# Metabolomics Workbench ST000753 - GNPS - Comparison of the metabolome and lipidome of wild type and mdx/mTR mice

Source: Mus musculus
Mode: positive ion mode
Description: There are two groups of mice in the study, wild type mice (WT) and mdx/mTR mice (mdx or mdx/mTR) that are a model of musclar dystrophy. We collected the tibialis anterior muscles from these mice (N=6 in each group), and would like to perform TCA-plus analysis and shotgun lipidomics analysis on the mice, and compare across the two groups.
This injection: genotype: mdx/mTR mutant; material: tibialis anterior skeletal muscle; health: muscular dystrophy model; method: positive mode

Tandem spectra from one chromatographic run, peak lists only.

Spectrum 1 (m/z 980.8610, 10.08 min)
980.8537, 999 | 977.6084, 10 | 945.9017, 9 | 927.7845, 16 | 879.7432, 9 | 852.7209, 18 | 599.5010, 11 | 504.1177, 17 | 429.1026, 17 | 355.0683, 29 | 341.0151, 10 | 281.0390, 14 | 221.0858, 9 | 102.1286, 172

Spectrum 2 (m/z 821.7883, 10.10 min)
804.7153, 93 | 604.5399, 120 | 578.5209, 102 | 577.5172, 43 | 576.5061, 960 | 575.5029, 511 | 550.4896, 755 | 549.4861, 432 | 548.4742, 999 | 547.4709, 646 | 524.4743, 707 | 523.4713, 468 | 522.4589, 333 | 521.4562, 206

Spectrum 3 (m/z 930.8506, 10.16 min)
927.7704, 126 | 927.7369, 147 | 648.4942, 78 | 623.4984, 56 | 603.5197, 52 | 575.4936, 69 | 102.1282, 999 | 88.1134, 65 | 74.0979, 141

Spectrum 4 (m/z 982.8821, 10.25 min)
982.8780, 999 | 102.1281, 192

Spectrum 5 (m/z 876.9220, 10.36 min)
873.9924, 69 | 859.7649, 479 | 841.7559, 78 | 605.5394, 435 | 604.5369, 377 | 603.5239, 923 | 602.5206, 824 | 601.5177, 370 | 579.5230, 757 | 578.5193, 734 | 577.5084, 999 | 576.5045, 897 | 575.5013, 520 | 263.2364, 56

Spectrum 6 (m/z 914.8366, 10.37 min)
897.7814, 47 | 617.5419, 68 | 616.5356, 16 | 615.5289, 38 | 614.8906, 20 | 613.8890, 235 | 612.8836, 540 | 611.8779, 953 | 610.8728, 999 | 609.8645, 348 | 608.8617, 18 | 601.5142, 32 | 600.5096, 12 | 599.5018, 25

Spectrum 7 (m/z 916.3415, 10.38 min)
916.3376, 999 | 913.4066, 20 | 614.8936, 56 | 613.8900, 410 | 612.8840, 740 | 611.8777, 778 | 610.8734, 128 | 609.9284, 8 | 609.8651, 8

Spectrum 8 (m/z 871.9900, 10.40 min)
854.7154, 621 | 784.5755, 378 | 603.5307, 293 | 601.5148, 701 | 600.5331, 292 | 600.4937, 827 | 599.4984, 447 | 598.4838, 369 | 576.4969, 429 | 575.5162, 452 | 575.4990, 362 | 574.5178, 333 | 574.4882, 999 | 573.4858, 875

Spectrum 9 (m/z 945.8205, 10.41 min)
885.7731, 32 | 663.4404, 28 | 601.5296, 34 | 89.1156, 100 | 88.1127, 999

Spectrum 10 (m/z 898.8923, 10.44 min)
895.9025, 17 | 881.7576, 357 | 863.7415, 32 | 863.7177, 15 | 625.5143, 70 | 603.5302, 82 | 601.5169, 999 | 599.5016, 723 | 577.5154, 72 | 575.4979, 19 | 551.5034, 58 | 339.2894, 17 | 263.2383, 21

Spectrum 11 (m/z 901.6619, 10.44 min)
898.9262, 65 | 884.7756, 701 | 866.7653, 117 | 628.5369, 139 | 627.5319, 64 | 606.5502, 111 | 604.5342, 740 | 603.5320, 599 | 602.5187, 999 | 601.5156, 797 | 600.5045, 353 | 599.5011, 213 | 578.5217, 97 | 263.2364, 62

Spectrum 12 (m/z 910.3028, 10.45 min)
910.2955, 999 | 906.7572, 94 | 893.7805, 21 | 627.5195, 35 | 624.5108, 24 | 611.8754, 64 | 610.8658, 53 | 609.8622, 82 | 608.8798, 36 | 608.8538, 60 | 607.8573, 130 | 606.8461, 128 | 605.8409, 108 | 603.5447, 20

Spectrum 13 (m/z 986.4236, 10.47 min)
986.4253, 999 | 969.7133, 17 | 855.7285, 22 | 628.5330, 14 | 603.5455, 18 | 578.5212, 18 | 433.0745, 8 | 357.0653, 11 | 282.0541, 12 | 281.0511, 9 | 104.0739, 9 | 103.0882, 18 | 102.1261, 46 | 88.1126, 94

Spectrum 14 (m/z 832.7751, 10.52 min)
829.7371, 167 | 815.8117, 187 | 815.7411, 346 | 587.5848, 81 | 587.5450, 198 | 587.5259, 124 | 575.5043, 183 | 573.4801, 269 | 563.5449, 155 | 561.5213, 574 | 559.5072, 359 | 537.5247, 240 | 535.5088, 999 | 184.0723, 396

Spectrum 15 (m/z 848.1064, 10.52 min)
830.8401, 250 | 830.6993, 221 | 760.5951, 253 | 577.5085, 233 | 576.5068, 802 | 575.5008, 999 | 574.5009, 171 | 574.4827, 276 | 573.4799, 269 | 551.5095, 284 | 550.4935, 717 | 549.4879, 530 | 548.4672, 275 | 547.4858, 167

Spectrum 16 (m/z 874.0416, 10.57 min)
857.7792, 93 | 856.7482, 393 | 603.5369, 109 | 602.5320, 447 | 602.5010, 70 | 601.5200, 460 | 600.5031, 440 | 599.5039, 134 | 577.5145, 253 | 576.5063, 999 | 575.5158, 301 | 575.4904, 272 | 574.4853, 683 | 573.4850, 331

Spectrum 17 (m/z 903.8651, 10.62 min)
900.9360, 67 | 886.7925, 396 | 868.7839, 52 | 630.5532, 156 | 629.5497, 66 | 606.5499, 453 | 605.5502, 343 | 604.5353, 999 | 603.5314, 740 | 602.5206, 500 | 601.5171, 373 | 576.5069, 108 | 575.5027, 60 | 265.2522, 54

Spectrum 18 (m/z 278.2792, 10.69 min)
261.2512, 17 | 261.2375, 86 | 218.0770, 78 | 218.0343, 86 | 205.0861, 215 | 158.0096, 723 | 149.0228, 999 | 121.0246, 47 | 104.9953, 65 | 98.9759, 285

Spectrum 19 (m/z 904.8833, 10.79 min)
901.9457, 53 | 887.8082, 157 | 633.5823, 40 | 631.5651, 355 | 607.5604, 228 | 607.1630, 31 | 605.5482, 999 | 603.5333, 815 | 579.5331, 19 | 577.5183, 332 | 575.5032, 103 | 341.3050, 26 | 339.2900, 29 | 265.2526, 56

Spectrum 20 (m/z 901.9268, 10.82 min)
901.9237, 28 | 898.9282, 25 | 884.7783, 192 | 883.9026, 24 | 866.7717, 32 | 627.5314, 19 | 604.5338, 534 | 603.5309, 263 | 602.5213, 999 | 601.5184, 505 | 600.5073, 20 | 579.5309, 78 | 265.2484, 16

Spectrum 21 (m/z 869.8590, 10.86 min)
867.0506, 12 | 582.5436, 882 | 581.5409, 999 | 580.5376, 628 | 579.5344, 154 | 254.2561, 11 | 253.2517, 10

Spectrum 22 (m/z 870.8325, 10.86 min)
870.8301, 999 | 599.5011, 8 | 583.5469, 266 | 582.5448, 442 | 581.5411, 329 | 580.5371, 135 | 579.5276, 24 | 573.4897, 15

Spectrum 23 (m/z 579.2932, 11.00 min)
579.2888, 224 | 301.1405, 999

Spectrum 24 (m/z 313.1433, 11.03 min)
313.1454, 484 | 296.1859, 116 | 253.2599, 43 | 253.2199, 57 | 239.0759, 28 | 228.0413, 27 | 217.1947, 66 | 205.0814, 391 | 161.1367, 91 | 161.0991, 34 | 149.0228, 999 | 123.0842, 30 | 95.0829, 44 | 91.0549, 703

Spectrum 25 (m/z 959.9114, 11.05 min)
942.8543, 257 | 688.6310, 147 | 686.6168, 252 | 685.6143, 94 | 662.6160, 926 | 661.6124, 440 | 660.5994, 999 | 659.5969, 448 | 632.5658, 118 | 604.5375, 134 | 602.5216, 673 | 601.5141, 462 | 576.5043, 171 | 575.5037, 127

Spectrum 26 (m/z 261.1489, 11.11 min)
242.9673, 481 | 201.0687, 219 | 200.0602, 328 | 159.0277, 292 | 99.9793, 309 | 98.9721, 999

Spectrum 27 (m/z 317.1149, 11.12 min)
317.1135, 999 | 300.2903, 9 | 300.2561, 37 | 299.1566, 23 | 282.2512, 49 | 264.2340, 13 | 258.2440, 9 | 257.2714, 13 | 256.9641, 99 | 254.2157, 8 | 240.1135, 8 | 102.1243, 31 | 102.0960, 14 | 88.1122, 53

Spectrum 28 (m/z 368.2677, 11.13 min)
368.2701, 895 | 351.2401, 10 | 323.3243, 17 | 323.3064, 34 | 322.3083, 17 | 238.9470, 12 | 199.9690, 18 | 102.1291, 18 | 102.0897, 21 | 90.1202, 92 | 89.1159, 507 | 88.1126, 999

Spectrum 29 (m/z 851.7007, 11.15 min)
851.7043, 972 | 816.6681, 94 | 800.6290, 73 | 783.5870, 64 | 580.5430, 91 | 579.5443, 41 | 578.5186, 999 | 577.5168, 564 | 552.5053, 399 | 551.5102, 239 | 550.4917, 77

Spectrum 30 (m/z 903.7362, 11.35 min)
903.7493, 999 | 900.9189, 5 | 886.9455, 9 | 886.7965, 22 | 630.5538, 9 | 629.5541, 6 | 623.5081, 11 | 621.4854, 6 | 606.5450, 21 | 605.5452, 14 | 604.5358, 329 | 603.5337, 163 | 602.5197, 32 | 601.5193, 14

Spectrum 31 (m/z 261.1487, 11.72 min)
242.9699, 498 | 201.0833, 283 | 201.0630, 576 | 200.0644, 226 | 160.0337, 370 | 159.0329, 218 | 158.9918, 285 | 156.9824, 200 | 141.0079, 198 | 140.9918, 237 | 140.0021, 425 | 99.9779, 393 | 98.9748, 999 | 95.0982, 234

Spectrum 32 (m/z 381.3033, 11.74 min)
260.9518, 11 | 150.0238, 11 | 103.1311, 409 | 102.1278, 999 | 60.0830, 32

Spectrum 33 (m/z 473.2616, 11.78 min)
473.2649, 999 | 455.3455, 10 | 415.2618, 23 | 414.2651, 25 | 413.2627, 271 | 413.1774, 25 | 412.9361, 8 | 386.2613, 9 | 368.9707, 13 | 357.1456, 35 | 352.9320, 9 | 301.1449, 29 | 88.1124, 55 | 59.0628, 137

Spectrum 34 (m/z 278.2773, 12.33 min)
261.2405, 33 | 260.1654, 27 | 243.1207, 73 | 218.0730, 87 | 218.0618, 24 | 218.0311, 60 | 205.0834, 431 | 159.0117, 22 | 158.0112, 999 | 149.0224, 979 | 121.0272, 48 | 104.9926, 36 | 98.9748, 302 | 97.0640, 24

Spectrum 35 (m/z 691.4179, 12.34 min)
691.4161, 414 | 413.2668, 999 | 301.1406, 317
